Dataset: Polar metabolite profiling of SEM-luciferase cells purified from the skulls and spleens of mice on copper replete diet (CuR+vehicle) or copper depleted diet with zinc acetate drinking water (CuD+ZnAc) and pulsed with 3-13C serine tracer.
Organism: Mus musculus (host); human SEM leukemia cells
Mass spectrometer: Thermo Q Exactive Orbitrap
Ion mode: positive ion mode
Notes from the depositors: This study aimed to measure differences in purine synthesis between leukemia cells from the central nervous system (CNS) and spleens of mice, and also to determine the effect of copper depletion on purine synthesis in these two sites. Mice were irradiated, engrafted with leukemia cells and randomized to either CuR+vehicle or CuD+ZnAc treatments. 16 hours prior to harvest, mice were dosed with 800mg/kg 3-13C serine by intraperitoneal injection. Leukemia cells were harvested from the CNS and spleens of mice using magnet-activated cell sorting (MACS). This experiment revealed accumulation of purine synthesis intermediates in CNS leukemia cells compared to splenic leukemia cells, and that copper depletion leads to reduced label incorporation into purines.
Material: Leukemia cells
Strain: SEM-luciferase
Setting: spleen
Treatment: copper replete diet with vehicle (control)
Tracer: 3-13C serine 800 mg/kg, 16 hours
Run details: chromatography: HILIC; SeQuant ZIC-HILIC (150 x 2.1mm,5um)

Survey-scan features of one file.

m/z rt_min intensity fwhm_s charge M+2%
617.914 14.46 1.1e5 9 - -
779.396 14.48 1.7e5 8 - -
119.085 14.50 1.5e5 9 - -
521.031 14.57 8.7e5 18 - -
543.012 14.57 1.8e5 16 - -
621.661 14.57 1.1e5 25 - -
522.034 14.63 2.0e5 16 - -
119.085 14.63 1.8e5 12 - -
118.090 14.67 1.2e5 18 - -
712.044 14.69 1.1e5 13 - -
451.093 14.69 1.1e5 12 - -
714.442 14.79 1.1e5 8 - -
118.090 14.93 1.1e5 58 - -
779.579 14.96 1.3e5 13 - -
119.085 14.98 2.0e5 9 - -
252.157 15.00 5.2e5 11 2 -
621.536 15.14 2.4e5 8 - -
779.398 15.14 9.9e4 8 - -
621.661 15.16 9.8e4 19 - -
712.044 15.20 1.1e5 33 - -
119.085 15.28 2.2e5 13 - -
554.871 15.32 1.6e5 23 - -
434.931 15.36 3.1e5 19 - -
450.904 15.36 1.8e5 16 - -
714.861 15.36 1.4e5 5 - -
429.975 15.38 5.6e5 16 1 -
456.912 15.38 5.5e5 22 - -
118.081 15.38 1.0e5 33 - -
708.481 15.39 1.1e5 126 - -
284.187 15.41 1.4e5 88 - -
621.285 15.45 2.1e5 21 - -
118.081 15.45 9.7e4 43 - -
828.058 15.51 2.2e5 15 - -
714.861 15.51 1.2e5 14 - -
119.085 15.65 2.2e5 12 - -
330.250 15.73 1.5e5 93 - -
621.661 15.73 1.1e5 24 - -
431.359 15.75 4.4e5 101 - -
828.560 15.77 1.1e5 49 - -
714.610 15.79 2.3e5 11 - -
714.694 15.81 1.8e5 14 - -
710.617 15.81 1.2e5 48 - -
399.122 15.81 1.0e5 80 - -
621.159 15.86 1.5e5 19 - -
712.187 15.86 1.0e5 12 - -
118.090 15.88 9.7e4 19 - -
230.170 16.06 1.3e5 140 - -
399.372 16.06 1.2e5 82 - -
254.205 16.06 1.1e5 89 - -
339.329 16.08 4.1e5 121 - -
324.203 16.10 3.6e5 98 1 -
119.085 16.10 2.4e5 13 - -
436.316 16.12 2.1e5 98 - -
310.099 16.12 1.0e5 115 - -
343.279 16.14 1.4e5 287 - -
432.362 16.14 1.3e5 89 - -
217.188 16.14 1.2e5 87 - -
116.045 16.18 1.3e5 58 - -
339.248 16.20 1.7e5 68 - -
714.526 16.20 1.0e5 7 - -
273.246 16.24 5.6e5 83 1 -
289.239 16.24 2.8e5 83 - -
383.380 16.24 2.4e5 69 - -
316.271 16.24 9.9e4 88 - -
258.102 16.26 7.0e5 32 - -
709.901 16.26 3.9e5 26 - -
296.034 16.26 2.7e5 78 - -
119.085 16.26 2.4e5 9 - -
828.393 16.26 2.0e5 8 - -
710.475 16.26 1.4e5 45 - -
340.196 16.26 1.2e5 108 - -
415.367 16.26 1.1e5 99 - -
310.299 16.26 1.1e5 55 - -
827.891 16.30 1.8e5 11 3 -
709.615 16.30 1.5e5 39 - -
712.043 16.30 1.2e5 24 - -
245.188 16.33 1.5e5 107 - -
302.221 16.35 9.8e4 87 - -
176.102 16.45 3.0e5 32 - -
712.186 16.49 1.0e5 33 - -
712.329 16.51 1.4e5 36 - -
119.085 16.53 2.1e5 14 - -
827.890 16.55 9.8e4 7 - -
621.535 16.73 1.1e5 6 - -
118.081 16.75 9.7e4 44 - -
621.159 16.90 1.0e5 6 - -
179.034 17.08 2.3e5 34 - -
